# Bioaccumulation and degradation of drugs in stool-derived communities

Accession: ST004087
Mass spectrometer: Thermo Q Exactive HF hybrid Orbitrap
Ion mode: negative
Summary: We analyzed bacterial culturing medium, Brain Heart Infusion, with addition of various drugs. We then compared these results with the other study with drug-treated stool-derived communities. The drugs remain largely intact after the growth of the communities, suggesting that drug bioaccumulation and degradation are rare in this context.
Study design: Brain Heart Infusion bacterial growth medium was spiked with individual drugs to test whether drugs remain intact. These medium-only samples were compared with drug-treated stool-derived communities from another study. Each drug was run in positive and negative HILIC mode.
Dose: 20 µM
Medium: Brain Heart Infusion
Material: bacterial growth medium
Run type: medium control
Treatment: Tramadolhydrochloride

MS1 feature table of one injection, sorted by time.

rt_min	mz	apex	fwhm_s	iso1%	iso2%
0.42	171.007	1.7e5	2	-	-
0.42	173.093	1.7e5	3	-	-
0.42	179.082	1.7e5	2	-	-
0.42	269.006	1.7e5	3	-	-
0.42	248.961	1.7e5	2	-	-
0.42	224.999	1.6e5	2	-	-
0.42	236.999	1.6e5	3	-	-
0.42	325.185	1.4e5	4	-	-
0.42	221.004	1.4e5	4	-	-
0.43	229.098	1.6e6	3	17	-
0.43	144.991	1.4e6	2	-	-
0.43	79.956	1.1e6	2	-	-
0.43	235.926	1.1e6	2	-	-
0.43	217.017	9.8e5	2	-	-
0.43	186.040	9.7e5	2	-	-
0.43	153.022	9.6e5	2	-	-
0.43	277.184	8.8e5	2	19	-
0.43	226.018	8.7e5	2	-	-
0.43	174.056	8.0e5	2	-	-
0.43	224.935	8.0e5	2	-	-
0.43	172.991	7.5e5	2	-	-
0.43	428.186	7.2e5	2	28	-
0.43	249.985	7.1e5	2	-	-
0.43	291.200	7.0e5	2	17	-
0.43	153.019	6.6e5	2	-	-
0.43	215.038	6.6e5	2	-	-
0.43	135.970	6.5e5	3	-	-
0.43	201.022	6.4e5	2	-	-
0.43	159.007	6.3e5	2	-	-
0.43	266.964	5.3e5	2	-	-
0.43	354.240	5.2e5	2	-	-
0.43	92.995	5.0e5	2	-	-
0.43	305.216	4.8e5	2	-	-
0.43	230.013	4.7e5	2	-	-
0.43	128.996	4.6e5	2	-	-
0.43	299.919	4.3e5	2	-	-
0.43	249.153	4.3e5	2	-	-
0.43	329.234	3.9e5	2	-	-
0.43	158.888	3.2e5	2	-	-
0.43	230.946	2.9e5	2	-	-
0.43	309.044	2.7e5	2	-	-
0.43	188.071	2.7e5	3	-	-
0.43	311.169	2.5e5	4	-	-
0.43	96.959	2.5e5	20	-	-
0.43	212.002	2.4e5	2	-	-
0.43	188.002	2.3e5	2	-	-
0.43	219.008	2.2e5	2	-	-
0.43	249.019	2.2e5	2	-	-
0.43	176.071	2.1e5	1	-	-
0.43	204.993	2.0e5	2	-	-
0.43	331.022	1.9e5	3	-	-
0.43	175.002	1.9e5	2	-	-
0.43	182.007	1.9e5	3	-	-
0.43	283.021	1.8e5	4	-	-
0.43	293.049	1.8e5	2	-	-
0.43	319.231	1.7e5	2	-	-
0.43	253.031	1.6e5	2	-	-
0.43	259.191	1.6e5	2	-	-
0.43	189.931	1.6e5	9	-	-
0.43	345.038	1.5e5	3	-	-
0.43	351.029	1.5e5	3	-	-
0.43	235.003	1.5e5	3	-	-
0.43	363.028	1.5e5	2	-	-
0.43	395.035	1.4e5	3	-	-
0.43	381.019	1.4e5	4	-	-
0.43	349.013	1.3e5	13	-	-
0.43	317.006	1.3e5	13	-	-
0.44	183.848	8.4e5	2	-	-
0.44	185.845	6.6e5	2	-	-
0.44	239.997	3.7e5	2	-	-
0.44	165.019	3.3e5	3	-	-
0.44	167.046	2.8e5	2	-	-
0.44	252.948	2.5e5	3	-	-
0.44	247.120	2.0e5	2	-	-
0.44	263.083	1.4e5	2	-	-
0.44	165.066	1.4e5	6	-	-
0.44	181.098	1.5e6	6	-	-
0.44	128.948	9.3e5	2	-	-
0.44	213.070	9.3e5	5	-	-
0.44	175.061	6.8e5	3	-	-
0.44	173.926	2.6e5	4	-	-
0.44	139.006	1.5e5	2	-	-
0.44	437.291	1.5e5	2	-	-
0.45	94.994	1.2e6	5	-	-
0.45	187.861	1.2e6	3	-	-
0.45	242.013	7.9e5	3	-	-
0.45	189.858	7.6e5	2	-	-
0.45	130.943	4.6e5	3	-	-
0.45	256.130	2.7e5	4	-	-
0.45	255.822	2.5e5	3	-	-
0.45	257.819	2.1e5	2	-	-
0.45	214.880	1.9e5	2	-	-
0.45	248.922	1.6e5	2	-	-
0.45	158.846	1.5e5	2	-	-
0.45	182.896	1.5e5	3	-	-
0.45	207.918	1.4e5	3	-	-
0.45	292.107	1.4e5	2	-	-
0.46	164.836	5.9e5	3	-	-
0.46	129.019	4.1e5	3	-	-
0.46	180.899	3.9e5	3	-	-
0.46	146.965	3.2e5	3	-	-
0.46	225.061	2.8e5	5	-	-
0.46	151.051	2.8e5	6	-	-
0.46	170.870	2.5e5	3	-	-
0.46	128.959	2.2e5	4	-	-
0.46	172.867	1.7e5	3	-	-
0.46	377.086	1.5e5	5	-	-
0.46	102.956	1.4e5	2	-	-
0.47	193.090	1.6e6	2	10	7
0.47	198.150	3.1e5	2	-	-
0.47	140.985	3.0e5	3	-	-
0.47	167.931	2.8e5	2	-	-
0.47	136.909	2.6e5	3	-	-
0.47	204.027	2.4e5	2	-	-
0.47	217.030	1.8e5	4	-	-
0.47	137.035	1.8e5	10	-	-
0.47	276.018	1.6e5	10	-	-
0.47	231.089	1.4e6	4	11	-
0.47	214.087	1.3e6	2	13	-
0.47	116.928	1.0e6	7	-	-
0.47	184.134	8.4e5	2	-	-
0.47	222.113	4.8e5	3	-	-
0.47	215.033	3.8e5	5	-	-
0.47	256.192	3.1e5	2	-	-
0.47	152.071	2.5e5	4	-	-
0.48	208.098	1.2e6	2	10	-
0.48	173.081	1.0e6	2	-	-
0.48	172.080	8.5e5	2	-	-
0.48	189.040	5.8e5	4	-	-
0.48	255.129	4.7e5	4	-	-
0.48	198.059	2.8e5	2	-	-
0.48	194.045	2.3e5	8	-	-
0.48	171.066	2.0e5	8	-	-
0.48	274.109	1.8e5	4	-	-
0.48	216.070	1.8e5	2	-	-
0.49	159.102	1.4e6	3	-	-
0.49	138.055	1.2e6	3	-	-
0.49	313.177	1.0e6	3	-	-
0.49	228.160	1.0e6	2	-	-
0.49	276.124	7.9e5	2	-	-
0.49	262.109	4.5e5	3	-	-
0.49	194.082	4.5e5	3	-	-
0.49	112.040	4.4e5	2	-	-
0.49	158.064	4.4e5	2	-	-
0.49	170.118	4.1e5	2	-	-
0.49	306.036	1.5e5	2	-	-
0.49	169.011	1.4e5	2	-	-
0.49	352.224	1.4e5	2	-	-
0.49	214.145	1.2e6	2	-	-
0.49	268.081	1.1e6	3	-	-
0.49	401.193	1.1e6	2	21	-
0.49	226.108	9.8e5	3	15	-
0.49	341.021	7.4e5	3	19	-
0.49	260.096	6.1e5	3	-	-
0.49	115.039	5.1e5	3	-	-
0.49	128.107	5.0e5	3	-	-
0.49	214.072	4.6e5	7	-	-
0.49	300.018	4.2e5	3	-	-
0.49	325.966	3.8e5	3	-	-
0.49	182.118	3.3e5	3	-	-
0.49	154.050	3.1e5	6	-	-
0.49	206.064	3.0e5	2	-	-
0.49	285.071	3.0e5	2	-	-
0.49	256.098	3.0e5	2	-	-
0.49	500.262	2.9e5	2	-	-
0.49	380.157	2.8e5	3	-	-
0.49	248.093	2.7e5	4	-	-
0.49	157.086	2.5e5	3	-	-
0.49	258.051	2.4e5	3	-	-
0.49	369.167	2.3e5	3	-	-
0.49	325.176	2.2e5	3	-	-
0.49	327.963	2.1e5	3	-	-
0.49	169.050	1.9e5	3	-	-
0.49	266.140	1.6e5	2	-	-
0.49	232.065	1.6e5	5	-	-
0.49	310.986	1.5e5	3	-	-
0.49	295.015	1.5e5	2	-	-
0.49	289.989	1.4e5	2	-	-
0.49	251.140	1.4e5	3	-	-
0.49	183.066	1.4e5	2	-	-
0.50	239.140	1.3e6	4	15	-
0.50	212.093	5.5e5	5	-	-
0.50	283.076	4.9e5	2	-	-
0.50	387.178	3.3e5	3	-	-
0.50	242.082	3.0e5	2	-	-
0.50	423.175	2.8e5	2	-	-
0.50	332.136	2.7e5	3	-	-
0.50	237.124	1.8e5	9	-	-
0.50	353.101	1.7e5	2	-	-
0.50	125.060	1.6e5	2	-	-
0.50	346.023	1.6e5	2	-	-
0.50	336.068	1.5e5	2	-	-
0.51	190.087	9.6e5	5	12	-
0.51	401.229	9.5e5	3	17	-
0.51	262.145	9.3e5	3	14	-
0.51	145.086	6.2e5	3	-	-
0.51	244.098	5.2e5	5	-	-
0.51	178.050	4.0e5	5	-	-
0.51	138.027	3.4e5	5	-	-
0.51	269.060	2.9e5	3	-	-
